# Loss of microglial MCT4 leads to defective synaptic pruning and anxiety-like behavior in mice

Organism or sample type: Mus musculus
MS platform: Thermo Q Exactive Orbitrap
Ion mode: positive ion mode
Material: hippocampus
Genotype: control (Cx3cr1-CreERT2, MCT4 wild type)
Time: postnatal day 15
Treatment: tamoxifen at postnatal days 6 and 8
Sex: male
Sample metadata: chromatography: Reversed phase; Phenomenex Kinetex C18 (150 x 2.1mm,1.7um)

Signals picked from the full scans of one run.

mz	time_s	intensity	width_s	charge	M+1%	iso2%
102.066	185	1.1e4	9	-	-	-
274.873	185	1.1e4	7	-	-	-
144.976	185	1.1e4	9	-	-	-
736.577	185	1.0e4	11	-	-	-
112.018	185	9.0e3	4	-	-	-
106.951	185	9.0e3	4	-	-	-
828.553	185	8.3e3	7	-	-	-
258.900	185	7.4e3	8	-	-	-
108.081	185	7.0e3	9	-	-	-
190.912	185	6.5e3	5	-	-	-
628.195	185	6.5e3	2	-	-	-
290.847	185	6.4e3	10	-	-	-
375.215	185	6.1e3	9	-	-	-
81.505	185	5.3e3	3	-	-	-
90.177	185	5.2e3	4	-	-	-
101.068	185	5.2e3	4	-	-	-
87.399	185	5.1e3	6	-	-	-
88.112	185	4.1e3	5	-	-	-
156.042	185	4.0e3	8	-	-	-
397.311	185	4.0e3	2	-	-	-
117.110	185	3.7e3	9	-	-	-
125.084	185	3.4e3	4	-	-	-
87.836	185	3.2e3	8	-	-	-
184.112	185	3.1e3	11	-	-	-
812.522	185	2.8e3	8	-	-	-
252.175	185	2.7e3	35	-	-	-
527.297	185	2.7e3	6	-	-	-
152.047	185	2.5e3	10	-	-	-
85.057	185	2.4e3	4	-	-	-
802.478	185	2.3e3	5	-	-	-
292.846	185	2.2e3	5	-	-	-
428.270	185	2.1e3	7	-	-	-
125.108	185	2.0e3	3	-	-	-
87.174	185	1.8e3	8	-	-	-
87.056	185	1.8e3	6	-	-	-
104.107	185	7.8e4	4	-	-	-
84.058	185	1.8e4	5	-	-	-
399.326	185	5.8e3	3	-	-	-
442.796	185	2.7e3	36	-	-	-
787.508	185	2.2e3	9	-	-	-
326.888	185	2.0e3	9	-	-	-
111.522	185	1.9e3	5	-	-	-
84.045	186	4.6e4	4	-	-	-
102.074	186	2.7e4	15	1	10	-
111.092	186	2.2e3	8	-	-	-
98.512	186	2.1e3	4	-	-	-
172.957	186	2.0e3	6	-	-	-
110.020	186	5.5e4	6	-	-	-
76.039	186	2.1e4	28	-	-	-
102.091	186	2.0e4	5	-	-	-
73.029	186	1.1e4	35	-	-	-
118.123	186	8.9e3	4	-	-	-
100.112	186	6.9e3	8	-	-	-
100.076	186	4.2e3	9	-	-	-
101.075	186	4.2e3	5	-	-	-
132.004	186	4.1e3	4	-	-	-
75.055	186	3.3e3	17	-	-	-
158.964	186	2.2e3	5	-	-	-
136.049	186	2.2e3	7	-	-	-
228.008	186	1.9e3	10	-	-	-
146.981	187	4.7e5	5	-	-	-
136.022	187	1.4e4	24	-	-	-
102.068	187	4.6e3	8	-	-	-
189.053	187	2.9e3	7	-	-	-
126.022	187	1.8e3	9	-	-	-
171.100	187	5.7e4	52	-	-	-
138.058	187	3.8e3	5	-	-	-
90.177	187	3.8e3	3	-	-	-
666.604	187	3.5e3	9	1	62	-
564.536	187	2.1e3	3	-	-	-
87.510	187	1.8e3	9	-	-	-
153.139	188	1.4e5	11	-	-	-
84.508	188	3.9e4	3	-	-	-
103.955	188	3.1e4	3	-	-	-
84.619	188	1.9e4	3	-	-	-
365.321	188	1.3e4	3	1	29	-
187.127	188	7.2e3	16	-	-	-
523.359	188	6.6e3	8	-	-	-
367.337	188	4.8e3	4	1	34	-
109.023	188	4.7e3	4	-	-	-
760.643	188	4.6e3	4	-	-	-
718.539	188	4.4e3	11	-	-	-
84.731	188	4.4e3	6	-	-	-
81.505	188	4.1e3	2	-	-	-
296.295	188	4.0e3	3	-	-	-
408.258	188	3.4e3	5	-	-	-
720.554	188	2.9e3	5	-	-	-
860.616	188	2.7e3	9	-	-	-
703.576	188	2.6e3	16	-	-	-
213.983	188	2.6e3	9	-	-	-
224.989	188	2.2e3	16	-	-	-
152.057	188	2.0e3	19	-	-	-
817.559	188	1.9e3	3	-	-	-
207.124	188	7.2e3	12	-	-	-
418.749	188	3.2e3	7	-	-	-
125.000	188	2.6e3	11	-	-	-
478.836	188	1.9e3	8	-	-	-
290.269	189	5.4e3	10	-	-	-
850.558	189	4.3e3	3	-	-	-
368.426	189	1.9e3	6	-	-	-
